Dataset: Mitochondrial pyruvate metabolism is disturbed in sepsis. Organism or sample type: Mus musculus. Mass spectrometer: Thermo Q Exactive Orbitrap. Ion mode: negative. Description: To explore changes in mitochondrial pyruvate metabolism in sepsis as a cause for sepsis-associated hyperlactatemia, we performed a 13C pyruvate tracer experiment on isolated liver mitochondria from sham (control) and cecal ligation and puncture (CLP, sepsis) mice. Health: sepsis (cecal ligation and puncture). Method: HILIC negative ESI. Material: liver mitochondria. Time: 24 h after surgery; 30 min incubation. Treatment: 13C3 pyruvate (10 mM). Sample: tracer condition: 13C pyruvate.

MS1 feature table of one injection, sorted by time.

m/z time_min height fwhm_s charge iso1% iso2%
556.165 1.65 1.8e6 11 1 27 -
415.144 1.65 5.3e5 8 - - -
446.150 1.66 1.0e7 11 1 17 4
466.123 1.66 7.2e6 10 1 18 6
145.062 1.66 1.4e6 3 - - -
501.192 1.66 1.3e6 6 - - -
401.091 1.66 5.2e5 5 - - -
161.046 1.67 4.1e6 2 - - -
462.170 1.67 5.4e5 10 - - -
75.916 1.68 1.2e7 2 - - -
488.181 1.68 1.7e6 8 - - -
683.281 1.68 6.3e5 6 - - -
101.024 1.69 3.4e6 5 - - -
131.035 1.69 1.6e6 3 - - -
119.035 1.69 1.9e6 5 - - -
99.147 1.69 1.2e6 2 - - -
545.220 1.69 7.5e5 12 1 44 -
775.280 1.69 5.3e5 7 - - -
377.084 1.70 3.6e6 21 1 18 36
208.058 1.70 2.6e6 10 - - -
166.087 1.70 2.1e6 5 - - -
208.057 1.70 9.2e5 13 - - -
788.266 1.70 7.3e5 10 1 37 -
89.024 1.71 1.7e6 7 1 9 -
158.939 1.71 1.4e6 2 - - -
145.062 1.71 1.3e6 12 - - -
122.025 1.71 1.3e6 6 - - -
211.063 1.71 9.8e5 3 - - -
829.291 1.71 9.1e5 13 - - -
137.547 1.71 8.2e5 12 - - -
527.209 1.71 5.7e5 9 - - -
180.088 1.72 4.0e6 10 - - -
208.070 1.72 2.7e6 17 - - -
113.024 1.72 2.6e6 10 - - -
119.035 1.72 2.2e6 2 - - -
458.186 1.72 1.4e6 13 1 16 -
156.103 1.72 1.3e6 2 - - -
712.233 1.72 9.6e5 9 - - -
85.029 1.72 7.0e5 6 - - -
203.056 1.72 6.5e5 27 - - -
99.147 1.73 1.9e6 3 - - -
159.030 1.73 1.7e6 6 - - -
115.040 1.73 1.4e6 9 - - -
130.944 1.73 1.4e6 4 - - -
453.136 1.73 1.3e6 5 - - -
802.281 1.73 6.8e5 12 - - -
460.046 1.73 5.2e5 10 - - -
473.060 1.74 4.4e6 14 1 16 -
719.200 1.74 8.7e5 20 - - -
585.178 1.74 7.9e5 4 - - -
91.050 1.74 7.4e5 12 - - -
951.301 1.74 6.6e5 3 - - -
104.035 1.74 5.7e5 3 - - -
404.103 1.75 3.9e6 14 1 15 6
609.189 1.75 2.8e6 5 1 26 -
149.045 1.75 6.7e5 49 - - -
208.068 1.76 2.8e6 6 - - -
79.957 1.76 2.7e6 6 - - -
211.063 1.76 1.1e6 4 - - -
118.051 1.76 5.9e5 7 - - -
89.024 1.77 2.2e6 5 - - -
103.040 1.77 2.2e6 6 - - -
808.237 1.77 6.4e5 11 - - -
99.259 1.77 6.1e5 13 - - -
221.066 1.78 4.0e6 15 1 11 -
116.928 1.78 3.4e6 7 - - -
166.087 1.78 2.5e6 129 1 12 -
131.035 1.78 2.1e6 5 - - -
156.012 1.78 1.2e6 4 - - -
341.093 1.78 9.2e5 9 - - -
99.146 1.78 8.9e5 2 - - -
208.059 1.79 3.6e6 8 - - -
159.030 1.79 1.7e6 3 - - -
121.029 1.79 1.7e6 7 - - -
115.040 1.79 1.6e6 3 - - -
208.055 1.79 5.6e5 6 - - -
161.045 1.80 7.4e6 9 - - -
101.024 1.80 4.4e6 10 - - -
113.024 1.80 2.7e6 5 - - -
119.035 1.80 2.6e6 182 - - -
179.056 1.80 2.4e6 6 - - -
550.139 1.80 6.3e5 8 - - -
89.024 1.81 2.6e6 3 - - -
210.071 1.81 9.1e5 52 - - -
115.921 1.82 3.6e6 9 - - -
116.072 1.82 1.7e6 7 - - -
208.071 1.82 1.3e6 16 - - -
429.154 1.82 1.0e6 13 - - -
550.210 1.82 9.7e5 5 1 15 -
207.051 1.82 8.7e5 73 - - -
212.074 1.83 8.3e6 6 - - -
341.102 1.83 3.6e6 7 - - -
459.043 1.83 3.1e6 17 - - -
895.300 1.83 1.8e6 13 1 27 -
130.944 1.83 1.5e6 15 - - -
341.123 1.83 5.3e5 8 - - -
159.030 1.84 2.1e6 87 - - -
208.072 1.84 6.8e5 16 - - -
87.045 1.86 2.4e6 6 - - -
89.024 1.86 2.3e6 12 - - -
401.118 1.86 1.7e6 5 - - -
157.087 1.86 6.6e5 96 - - -
212.074 1.87 8.1e6 3 - - -
209.064 1.87 2.9e6 44 - - -
211.063 1.87 1.2e6 6 - - -
147.030 1.87 6.1e5 15 - - -
235.973 1.88 5.8e6 5 - - -
234.975 1.88 3.2e6 3 - - -
156.103 1.88 1.5e6 9 - - -
740.141 1.88 1.2e6 9 1 32 -
490.159 1.88 1.2e6 18 - - -
739.143 1.88 7.3e5 13 - - -
914.275 1.88 5.7e5 10 - - -
400.090 1.89 3.2e6 11 1 18 -
209.062 1.89 1.3e6 48 - - -
781.233 1.89 8.7e5 9 1 39 -
115.921 1.90 3.6e6 11 - - -
113.024 1.90 2.9e6 180 1 7 -
116.072 1.90 2.1e6 13 - - -
100.934 1.90 1.0e6 19 - - -
414.106 1.90 6.6e5 10 - - -
109.029 1.90 6.6e5 64 - - -
79.957 1.91 3.2e6 9 - - -
103.040 1.91 2.2e6 97 - - -
75.009 1.91 2.0e6 184 - - -
234.975 1.92 1.0e7 3 - - -
101.024 1.92 4.3e6 177 - - -
632.184 1.93 1.0e6 17 1 28 -
79.957 1.94 3.5e6 28 - - -
606.101 1.94 8.3e5 17 - - -
221.957 1.94 7.2e5 3 - - -
212.074 1.95 9.7e6 4 - - -
121.029 1.95 1.9e6 183 - - -
87.009 1.95 1.2e6 192 - - -
99.009 1.96 1.6e6 152 - - -
607.098 1.96 1.2e6 18 - - -
401.118 1.96 6.0e5 7 - - -
223.082 1.97 6.0e5 140 - - -
398.025 1.97 5.2e5 16 - - -
483.132 1.98 2.4e6 17 1 19 -
122.025 1.98 1.7e6 187 - - -
457.049 1.98 1.7e6 15 - - -
212.075 1.99 9.9e6 2 - - -
458.046 1.99 2.8e6 15 1 11 -
517.071 1.99 9.1e5 13 1 24 37
234.975 2.00 1.5e7 6 - - -
161.045 2.00 8.1e6 65 1 8 -
236.971 2.00 5.5e6 7 - - -
131.035 2.00 2.2e6 178 1 7 -
143.035 2.00 1.6e6 167 1 8 -
191.056 2.00 1.0e6 212 - - -
341.102 2.00 8.5e5 6 - - -
147.030 2.01 5.4e5 6 - - -
221.957 2.07 1.3e6 7 - - -
211.063 2.07 1.1e6 3 1 13 -
236.970 2.08 6.9e6 8 - - -
291.987 2.08 7.1e5 62 - - -
89.024 2.09 1.7e6 171 - - -
370.921 2.09 6.0e5 36 - - -
385.023 2.12 3.1e6 51 - - -
384.025 2.13 2.7e6 47 1 10 43
419.131 2.13 8.5e5 35 1 21 -
369.923 2.13 5.7e5 42 - - -
212.074 2.14 1.3e7 9 - - -
411.934 2.14 6.3e5 39 - - -
249.977 2.15 1.3e6 72 1 7 -
211.063 2.15 1.1e6 5 - - -
578.279 2.16 6.3e5 39 1 29 -
534.075 2.16 5.7e5 23 - - -
212.074 2.17 1.4e7 5 - - -
307.989 2.17 2.8e6 57 1 11 5
232.975 2.17 7.6e5 80 - - -
417.136 2.18 9.2e6 38 1 15 -
439.118 2.20 1.8e6 49 1 15 -
148.044 2.21 2.1e6 29 1 6 -
208.059 2.22 2.3e6 17 - - -
211.063 2.22 9.7e5 14 - - -
236.970 2.26 6.9e6 7 - - -
236.970 2.33 6.8e6 4 - - -
208.060 2.34 1.8e6 12 - - -
212.074 2.35 1.3e7 3 - - -
236.976 2.37 1.5e6 141 - - -
130.087 2.41 8.5e6 7 - - -
141.017 2.45 7.9e6 44 - - -
238.968 2.45 1.1e6 165 - - -
130.087 2.46 1.5e7 3 - - -
212.075 2.46 1.3e7 8 - - -
472.203 2.51 6.2e5 35 1 22 -
236.971 2.52 7.2e6 19 1 7 -
211.064 2.52 8.0e5 18 - - -
208.070 2.56 1.4e6 12 - - -
212.075 2.57 1.4e7 6 - - -
212.075 2.62 1.2e7 3 - - -
208.060 2.64 2.1e6 17 - - -
135.031 2.69 1.2e6 29 - - -
212.075 2.70 1.4e7 3 - - -
208.060 2.73 1.5e6 20 - - -
212.075 2.78 1.3e7 5 - - -
211.064 2.80 7.2e5 3 1 12 -
236.971 2.81 7.3e6 16 - - -
